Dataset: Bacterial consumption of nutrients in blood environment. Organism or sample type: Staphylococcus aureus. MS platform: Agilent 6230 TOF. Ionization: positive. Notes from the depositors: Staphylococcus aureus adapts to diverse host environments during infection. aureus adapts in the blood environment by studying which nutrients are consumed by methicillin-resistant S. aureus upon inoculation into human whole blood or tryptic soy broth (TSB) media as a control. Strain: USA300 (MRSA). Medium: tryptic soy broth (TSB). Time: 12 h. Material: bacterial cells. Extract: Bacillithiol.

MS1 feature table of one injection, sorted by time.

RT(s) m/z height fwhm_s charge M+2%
730 224.192 9.3e3 7 - -
730 335.103 9.2e3 38 - -
730 218.103 8.2e3 33 - -
731 170.096 3.9e4 7 - -
731 629.403 8.5e3 8 - -
731 394.252 6.5e3 62 - -
731 206.070 5.5e3 27 - -
732 635.371 2.5e4 8 1 43
732 223.631 7.4e3 6 - -
732 61.991 5.8e3 21 - -
733 296.126 1.7e4 7 - -
733 83.048 1.3e4 24 - -
733 252.211 1.2e4 8 - -
733 222.198 6.5e3 8 - -
733 400.314 6.4e3 12 - -
734 75.097 2.4e4 14 - -
735 229.171 3.7e4 12 - -
735 441.338 3.0e4 7 1 -
735 509.263 1.8e4 10 1 -
735 51.058 1.1e4 7 - -
735 253.206 8.8e3 16 - -
735 569.310 8.2e3 10 - -
735 527.282 6.8e3 7 - -
735 619.434 6.5e3 12 - -
736 101.581 2.5e4 7 - -
736 130.603 1.6e4 8 - -
736 235.169 1.2e4 7 - -
736 543.369 1.2e4 8 - -
736 103.078 1.0e4 5 - -
736 350.331 9.5e3 14 - -
736 71.571 9.2e3 7 - -
736 158.157 8.2e3 19 - -
736 487.366 7.0e3 10 - -
736 627.353 6.8e3 7 - -
736 319.241 6.6e3 31 - -
737 201.164 2.3e4 9 - -
737 440.255 1.2e4 6 - -
737 157.172 8.7e3 8 - -
737 482.399 8.1e3 9 - -
737 217.159 7.9e3 10 - -
737 212.174 6.9e3 5 - -
737 462.222 5.8e3 43 - -
738 116.064 1.4e4 18 - -
738 231.176 8.2e3 14 - -
738 370.233 5.6e3 13 - -
739 75.079 2.8e4 14 - -
739 320.253 7.0e3 10 - -
739 138.991 5.9e3 64 - -
740 206.169 4.0e4 8 1 -
740 267.192 1.7e4 7 - -
740 330.236 1.4e4 12 - -
740 135.113 9.3e3 39 - -
740 264.195 5.6e3 15 - -
741 237.213 1.0e4 9 - -
741 199.134 9.1e3 30 - -
742 132.126 1.6e4 13 - -
742 216.177 1.3e4 10 - -
742 190.158 1.1e4 13 - -
742 134.086 7.5e3 29 - -
743 521.342 4.5e4 7 1 41
743 485.364 3.1e4 8 1 -
743 250.200 2.9e4 7 2 -
743 221.156 1.6e4 5 - -
743 535.356 1.2e4 7 - -
743 350.327 9.7e3 20 - -
743 369.251 7.6e3 37 - -
743 142.098 7.4e3 7 - -
743 276.199 6.8e3 6 - -
743 524.364 6.5e3 7 - -
743 293.186 5.8e3 8 - -
744 249.213 4.2e4 8 - -
744 258.188 1.8e4 11 - -
744 265.196 1.4e4 7 - -
744 159.151 8.2e3 15 - -
744 222.163 7.8e3 6 - -
744 191.146 7.4e3 8 - -
744 629.402 5.8e3 8 - -
745 240.171 1.9e4 7 - -
745 263.181 1.5e4 7 2 -
745 243.112 1.3e4 10 - -
745 338.225 5.6e3 19 - -
746 145.135 1.6e4 9 - -
746 365.222 1.3e4 4 - -
747 172.146 1.7e4 5 - -
747 752.421 5.7e3 14 2 -
747 450.281 5.5e3 5 - -
748 89.105 2.6e4 7 - -
748 87.091 2.4e4 8 - -
748 299.237 1.4e4 5 - -
748 187.157 7.1e3 8 - -
748 728.435 7.0e3 7 - -
748 322.236 6.9e3 10 - -
748 213.116 6.3e3 29 - -
748 381.216 6.2e3 16 - -
749 228.177 2.1e4 6 - -
749 242.196 7.6e3 5 - -
750 295.217 1.5e4 31 - -
750 411.329 1.1e4 7 1 -
750 388.249 5.8e3 6 - -
751 409.253 1.1e4 7 - -
752 281.204 1.5e4 10 - -
752 401.307 6.0e3 4 - -
753 359.295 8.8e3 7 - -
753 199.140 7.3e3 4 - -
753 818.363 7.0e3 102 - -
753 176.148 6.8e3 7 - -
753 242.192 6.5e3 15 - -
754 234.186 3.5e4 6 - -
754 313.229 7.4e3 11 - -
755 109.080 1.2e4 6 - -
755 499.380 9.8e3 7 1 -
755 272.205 7.8e3 23 - -
755 246.184 6.3e3 15 - -
756 243.189 2.0e4 7 2 -
756 127.121 9.7e3 6 - -
756 254.193 5.6e3 11 - -
757 220.111 2.5e4 5 - -
757 225.130 2.0e4 5 - -
757 249.213 1.9e4 6 - -
757 277.206 1.1e4 12 - -
757 273.146 7.8e3 5 - -
758 292.256 1.6e4 7 - -
758 373.253 1.1e4 5 - -
758 199.136 8.3e3 7 - -
759 287.215 3.0e4 5 - -
759 275.204 9.2e3 8 - -
759 211.161 8.1e3 11 - -
759 309.199 6.2e3 9 - -
760 210.162 4.3e4 6 - -
760 269.203 2.6e4 6 - -
760 185.179 2.3e4 5 - -
760 94.592 2.1e4 4 - -
760 115.111 1.7e4 6 - -
760 322.193 1.3e4 13 - -
760 365.186 6.1e3 7 - -
761 215.191 3.2e4 5 - -
761 432.269 1.3e4 7 - -
761 222.163 8.9e3 6 - -
761 157.132 5.7e3 6 - -
762 339.213 1.1e4 15 - -
762 438.277 1.0e4 4 - -
763 212.180 2.8e4 7 - -
763 341.118 2.8e4 9 1 -
763 126.103 2.5e4 5 - -
763 178.138 1.6e4 6 - -
763 310.209 1.3e4 52 - -
763 543.157 9.1e3 10 - -
764 324.103 3.5e4 10 1 -
764 186.164 2.7e4 5 - -
764 171.164 2.0e4 4 - -
764 424.263 7.8e3 6 - -
764 603.344 7.2e3 16 1 -
764 765.353 7.0e3 5 - -
764 351.066 5.7e3 8 - -
765 257.204 4.1e4 5 - -
765 364.339 8.1e3 5 - -
765 199.139 8.0e3 11 - -
765 446.250 6.0e3 4 - -
766 266.157 1.5e4 4 - -
766 323.213 1.3e4 8 - -
766 556.285 1.1e4 8 1 -
766 158.968 8.8e3 25 - -
766 303.211 7.5e3 4 - -
766 324.223 5.7e3 7 - -
766 293.183 5.6e3 15 - -
767 159.116 4.3e4 4 - -
767 317.225 4.0e4 5 1 -
767 372.266 1.1e4 4 - -
767 809.377 1.0e4 5 1 -
767 831.360 8.7e3 4 - -
768 600.312 1.7e4 4 - -
768 314.240 8.3e3 9 - -
769 217.591 6.8e3 19 - -
769 399.253 6.6e3 20 - -
770 227.191 6.1e3 16 - -
771 51.058 4.5e4 4 - -
771 58.065 4.5e4 4 - -
771 202.196 4.3e4 5 - -
771 94.601 3.4e4 6 - -
771 220.207 3.3e4 5 - -
771 114.612 2.9e4 6 - -
771 78.579 1.7e4 4 - -
771 168.149 1.6e4 5 - -
771 131.628 1.3e4 4 - -
771 131.571 9.8e3 26 - -
771 99.089 9.7e3 7 - -
771 406.256 6.2e3 6 - -
771 91.073 5.7e3 36 - -
772 115.118 1.5e4 9 - -
772 203.195 9.4e3 4 - -
773 617.334 1.4e4 10 1 -
773 409.270 1.3e4 6 - -
773 952.393 5.7e3 154 - -
774 301.266 2.8e4 6 - -
774 113.108 2.5e4 9 - -
774 434.283 2.2e4 4 1 -
774 71.571 1.5e4 5 - -
774 306.273 1.1e4 4 - -
774 599.326 1.0e4 4 - -
774 179.630 1.0e4 6 - -
774 358.252 8.3e3 8 - -
774 302.264 7.3e3 6 - -
774 625.347 6.2e3 26 - -
775 425.296 3.2e4 8 1 -
775 241.208 1.8e4 6 - -
775 835.394 8.1e3 11 - -
775 316.241 7.4e3 5 - -
776 195.164 2.8e4 4 - -
776 244.218 1.3e4 4 - -
776 206.170 1.3e4 7 - -
776 389.273 9.9e3 5 - -
776 350.332 8.1e3 18 - -
776 479.303 7.8e3 5 - -
776 144.125 7.1e3 21 - -
776 465.288 6.6e3 5 - -
776 309.281 6.1e3 12 - -
777 273.235 4.4e4 4 - -
777 407.286 3.4e4 5 - -
777 643.350 2.6e4 5 1 -
777 287.251 2.4e4 7 1 -
777 115.121 1.1e4 10 - -
777 204.152 1.0e4 10 - -
777 249.178 9.1e3 7 - -
777 232.219 7.9e3 6 - -
777 556.402 6.8e3 5 - -
777 449.293 5.8e3 8 - -
778 228.222 2.7e4 4 - -
778 272.250 2.1e4 5 - -
778 669.365 1.2e4 6 1 -
778 132.106 1.0e4 41 - -
778 132.136 8.7e3 30 - -
778 423.281 7.6e3 8 - -
778 264.201 6.8e3 7 - -
778 313.262 5.8e3 8 - -
779 189.165 4.4e4 5 - -
779 216.223 3.4e4 4 - -
779 258.235 2.5e4 8 - -
779 337.312 1.2e4 8 - -
779 433.299 1.1e4 5 - -
779 314.263 8.8e3 10 - -
780 256.218 1.2e4 6 - -
780 270.235 1.2e4 5 - -
780 141.136 1.1e4 4 - -
780 448.263 9.9e3 99 - -
780 128.105 6.3e3 4 - -
782 101.599 1.6e4 5 - -
782 467.304 1.0e4 11 - -
782 430.260 1.0e4 4 - -
782 233.249 9.0e3 8 - -
782 1129.501 5.7e3 63 - -
782 369.252 5.6e3 13 - -
783 133.122 4.7e4 60 - -
783 259.266 4.2e4 5 - -
783 335.299 2.5e4 6 - -
783 316.277 1.8e4 4 - -
783 429.269 1.6e4 6 - -
783 300.246 9.8e3 7 - -
783 285.095 6.1e3 22 - -
784 477.324 3.0e4 5 1 -
784 244.209 1.9e4 5 - -
784 121.621 1.4e4 5 - -
784 211.195 8.9e3 9 - -
784 461.295 8.2e3 7 - -
785 240.223 2.1e4 6 - -
785 301.276 8.3e3 4 - -
785 233.072 6.3e3 12 - -
785 1085.482 6.3e3 12 - -
785 880.465 6.1e3 9 - -
785 520.344 5.8e3 7 - -
785 399.252 5.6e3 27 - -
786 242.087 1.0e4 23 - -
786 328.288 9.6e3 14 - -
786 299.263 7.0e3 5 - -
787 191.158 6.5e3 5 - -
787 91.073 5.7e3 31 - -
787 846.443 5.6e3 9 - -
788 783.476 5.9e3 15 - -
788 857.453 5.6e3 7 1 -
789 756.418 6.8e3 61 1 -
789 587.290 6.0e3 21 - -
789 896.475 5.7e3 19 1 -
790 901.469 5.9e3 12 1 81
790 966.501 5.7e3 20 - -
791 216.051 1.2e4 128 - -
791 266.203 7.9e3 7 - -
791 965.477 6.5e3 72 - -
792 459.394 6.0e3 63 - -
793 175.022 3.9e4 140 - -
793 235.083 2.6e4 140 - -
793 283.271 1.2e4 5 - -
793 946.500 5.5e3 11 - -
794 177.078 1.5e4 46 - -
794 312.281 6.3e3 4 - -
794 895.473 5.8e3 10 - -
795 445.298 8.8e3 4 - -
795 1085.484 6.2e3 8 - -
795 878.446 6.2e3 46 - -
796 155.156 7.8e3 6 - -
796 200.033 6.8e3 222 - -
796 936.490 5.6e3 18 - -
796 860.458 5.5e3 5 - -
797 311.269 1.2e4 9 - -
797 1052.529 6.0e3 18 - -
797 916.492 5.6e3 15 - -
798 281.251 1.1e4 6 - -
798 461.295 9.2e3 6 - -
798 997.406 7.2e3 8 - -
798 827.444 6.3e3 20 - -
800 254.239 3.9e4 6 1 -
800 247.195 1.8e4 5 - -
801 1009.513 6.2e3 15 - -
802 269.251 1.0e4 6 - -
802 323.263 7.3e3 5 - -
802 375.326 7.2e3 4 - -
803 158.005 4.8e4 127 - -
803 357.283 1.2e4 13 - -
803 280.207 9.9e3 11 - -
803 379.289 9.2e3 7 - -
803 214.196 8.5e3 7 - -
803 419.783 8.5e3 9 2 -
803 184.074 6.0e3 18 - -
804 838.539 6.7e3 9 - -
806 310.220 9.1e3 6 - -
807 250.186 6.2e3 37 - -
808 211.196 1.1e4 7 - -
808 120.067 6.1e3 7 - -
809 383.299 1.4e4 10 - -
809 293.251 8.9e3 6 - -
809 270.111 6.9e3 67 - -
809 147.025 6.8e3 86 - -
811 269.243 6.2e3 5 - -
811 213.112 6.0e3 12 - -
811 200.031 5.7e3 14 - -
812 297.282 1.8e4 7 - -
813 290.240 1.9e4 12 1 -
813 333.283 1.4e4 8 - -
813 292.221 1.0e4 7 - -
813 243.056 8.8e3 66 - -
813 268.220 7.0e3 6 - -
814 325.278 1.1e4 7 - -
814 282.237 1.0e4 4 - -
814 184.082 6.8e3 8 - -
816 311.297 1.1e4 6 - -
816 259.172 6.1e3 7 - -
817 270.114 7.1e3 15 - -
817 281.251 6.8e3 11 - -
818 213.114 6.4e3 5 - -
819 154.136 8.7e3 10 - -
819 437.360 7.5e3 6 - -
819 91.074 5.7e3 14 - -
820 322.192 1.2e4 12 - -
820 353.302 7.9e3 5 - -
820 408.321 5.8e3 7 - -
820 293.185 5.8e3 9 - -
821 421.329 6.1e3 4 - -
821 965.475 5.7e3 41 - -
822 373.311 1.5e4 13 - -
822 255.225 8.1e3 9 - -
822 211.176 5.5e3 8 - -
823 513.816 7.5e3 14 2 -
823 399.252 6.1e3 20 - -
823 369.244 6.0e3 19 - -
824 339.292 9.5e3 11 - -
825 225.212 3.9e4 9 - -
825 387.327 9.3e3 7 - -
825 363.261 8.7e3 16 - -
825 143.005 8.3e3 10 - -
825 361.277 6.1e3 8 - -
826 332.882 5.7e3 11 - -
827 441.795 4.9e4 12 2 -
827 498.811 4.0e4 13 2 -
827 252.224 3.7e4 8 1 -
827 996.597 1.8e4 14 1 31
827 195.125 5.8e3 18 - -
828 295.215 1.0e4 32 - -
828 294.869 5.6e3 11 - -
829 177.084 1.3e4 62 - -
830 91.071 6.7e3 15 - -
830 156.075 5.8e3 47 - -
832 350.330 8.4e3 79 - -
832 285.091 6.5e3 11 - -
832 394.254 5.9e3 56 - -
833 323.298 2.7e4 9 1 -
833 254.239 1.8e4 9 - -
833 151.628 7.3e3 9 - -
834 271.050 5.7e3 14 - -
834 255.118 5.5e3 21 - -
835 213.114 7.8e3 25 - -
835 258.047 5.7e3 31 - -
836 282.235 9.8e3 19 - -
836 325.274 7.8e3 13 - -
837 285.093 7.6e3 29 - -
837 724.972 6.1e3 34 - -
837 318.236 5.8e3 11 - -
838 384.780 3.3e4 11 2 -
838 487.310 8.9e3 10 - -
838 219.162 5.7e3 22 - -
838 185.071 5.6e3 42 - -
839 389.307 1.3e4 10 - -
839 321.248 1.2e4 11 - -
